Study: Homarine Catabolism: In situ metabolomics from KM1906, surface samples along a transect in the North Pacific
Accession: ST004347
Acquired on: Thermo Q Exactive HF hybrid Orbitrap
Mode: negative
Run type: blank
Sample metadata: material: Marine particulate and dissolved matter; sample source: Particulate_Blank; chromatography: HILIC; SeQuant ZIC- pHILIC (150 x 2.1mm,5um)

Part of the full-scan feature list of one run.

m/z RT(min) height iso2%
90.970 19.06 4.7e5 -
133.984 19.10 7.1e5 -
107.035 19.13 6.1e5 -
61.987 19.15 1.0e6 -
134.960 19.16 5.8e5 -
83.024 19.20 1.4e6 -
91.029 19.20 8.5e5 -
68.013 19.20 6.1e5 -
122.035 19.20 5.7e5 -
65.013 19.20 5.3e5 -
163.062 19.20 4.9e5 -
134.035 19.20 4.8e5 -
118.040 19.20 4.2e5 -
131.035 19.20 4.1e5 -
66.009 19.20 4.0e5 -
61.987 19.23 1.0e6 -
96.976 19.24 4.6e5 -
75.993 19.27 1.1e6 -
133.984 19.32 7.5e5 -
75.993 19.38 9.6e5 -
96.969 19.42 1.7e6 -
61.987 19.42 1.1e6 -
78.918 19.42 5.9e5 -
92.959 19.42 4.9e5 -
80.916 19.44 7.9e5 -
136.939 19.44 3.9e5 -
83.024 19.47 1.2e6 -
68.013 19.48 5.2e5 -
82.029 19.48 4.4e5 -
96.959 19.53 8.8e6 -
80.916 19.53 1.7e6 -
78.918 19.53 1.6e6 -
136.939 19.53 7.8e5 -
98.955 19.53 4.1e5 -
75.993 19.60 1.2e6 -
96.969 19.66 5.6e5 -
83.024 19.68 1.0e6 -
106.040 19.69 4.5e6 1
109.040 19.69 1.2e6 -
132.056 19.69 1.2e6 -
91.029 19.69 7.7e5 -
95.979 19.69 5.9e5 -
120.056 19.69 5.5e5 -
145.051 19.69 5.4e5 -
148.051 19.69 4.8e5 -
136.051 19.69 4.7e5 -
131.035 19.69 4.6e5 -
122.035 19.69 4.5e5 -
130.040 19.69 4.3e5 -
118.040 19.69 4.0e5 -
107.035 19.71 1.6e6 -
134.960 19.81 6.5e5 -
83.024 19.95 1.3e6 -
61.987 19.97 9.9e5 -
132.056 20.00 1.1e6 -
83.024 20.01 1.8e6 -
122.035 20.01 7.3e5 -
136.051 20.01 6.7e5 -
134.035 20.01 6.6e5 -
66.009 20.01 4.7e5 -
83.024 20.15 1.3e6 -
121.051 20.15 6.8e5 -
120.056 20.15 6.3e5 -
131.035 20.15 6.0e5 -
157.051 20.15 4.2e5 -
133.051 20.15 4.2e5 -
134.981 20.16 8.6e5 -
76.990 20.19 1.4e6 -
132.056 20.21 1.5e6 -
109.040 20.22 1.8e6 -
80.964 20.22 6.2e5 -
130.040 20.22 4.6e5 -
118.040 20.24 4.8e5 -
171.067 20.24 4.1e5 -
133.984 20.34 7.6e5 -
61.987 20.37 9.8e5 -
106.040 20.42 5.6e6 -
107.035 20.42 2.1e6 -
109.040 20.42 2.0e6 -
83.024 20.42 1.7e6 -
132.056 20.42 1.4e6 -
91.029 20.42 1.1e6 -
145.051 20.42 8.9e5 -
82.029 20.42 6.6e5 -
136.051 20.42 6.3e5 -
92.024 20.42 5.6e5 -
150.066 20.42 4.8e5 -
81.045 20.42 4.6e5 -
107.024 20.42 4.5e5 -
123.055 20.42 4.0e5 -
65.997 20.42 3.9e5 -
66.009 20.42 3.9e5 -
135.944 20.46 6.9e5 -
61.987 20.49 1.0e6 -
132.056 20.55 1.2e6 -
61.987 20.58 1.0e6 -
133.984 20.61 7.2e5 -
134.981 20.63 9.1e5 -
159.067 20.63 3.8e5 -
91.029 20.64 8.8e5 -
83.024 20.67 1.3e6 -
75.993 20.75 1.3e6 -
135.944 20.77 7.0e5 -
83.024 20.80 1.4e6 -
214.080 20.83 4.0e5 -
91.029 20.89 8.4e5 -
132.056 20.93 1.1e6 -
61.987 20.95 1.0e6 -
109.040 20.98 1.8e6 -
96.959 20.98 7.6e5 -
122.035 20.99 6.3e5 -
135.944 21.04 6.5e5 -
91.029 21.08 1.0e6 -
109.040 21.10 2.0e6 -
83.024 21.10 1.6e6 -
136.051 21.10 8.0e5 -
148.051 21.10 7.3e5 -
65.013 21.10 7.2e5 -
122.035 21.10 6.5e5 -
92.024 21.10 6.4e5 -
163.062 21.10 6.0e5 -
105.045 21.10 5.4e5 -
108.019 21.10 4.0e5 -
82.029 21.11 6.0e5 -
61.987 21.13 1.0e6 -
134.959 21.16 5.7e5 -
90.970 21.16 5.3e5 -
96.959 21.20 6.9e5 -
122.035 21.22 5.0e5 -
91.029 21.23 9.3e5 -
91.029 21.34 6.5e5 -
61.987 21.35 9.2e5 -
134.981 21.35 8.7e5 -
76.990 21.37 1.4e6 -
68.013 21.37 9.1e5 -
133.984 21.37 7.4e5 -
66.009 21.37 4.2e5 -
134.959 21.38 6.1e5 -
75.993 21.40 1.3e6 -
109.040 21.44 2.1e6 -
83.024 21.44 1.7e6 -
132.056 21.44 1.2e6 -
122.035 21.44 6.1e5 -
82.029 21.44 5.9e5 -
136.051 21.44 5.9e5 -
61.987 21.55 9.2e5 -
83.024 21.56 1.6e6 -
131.035 21.56 4.8e5 -
83.024 21.64 1.4e6 -
91.029 21.66 8.3e5 -
133.984 21.75 7.5e5 -
61.987 21.78 9.7e5 -
109.040 21.84 1.6e6 -
83.024 21.84 1.4e6 -
122.035 21.84 6.0e5 -
136.051 21.84 5.9e5 -
92.024 21.84 5.6e5 -
107.024 21.84 4.0e5 -
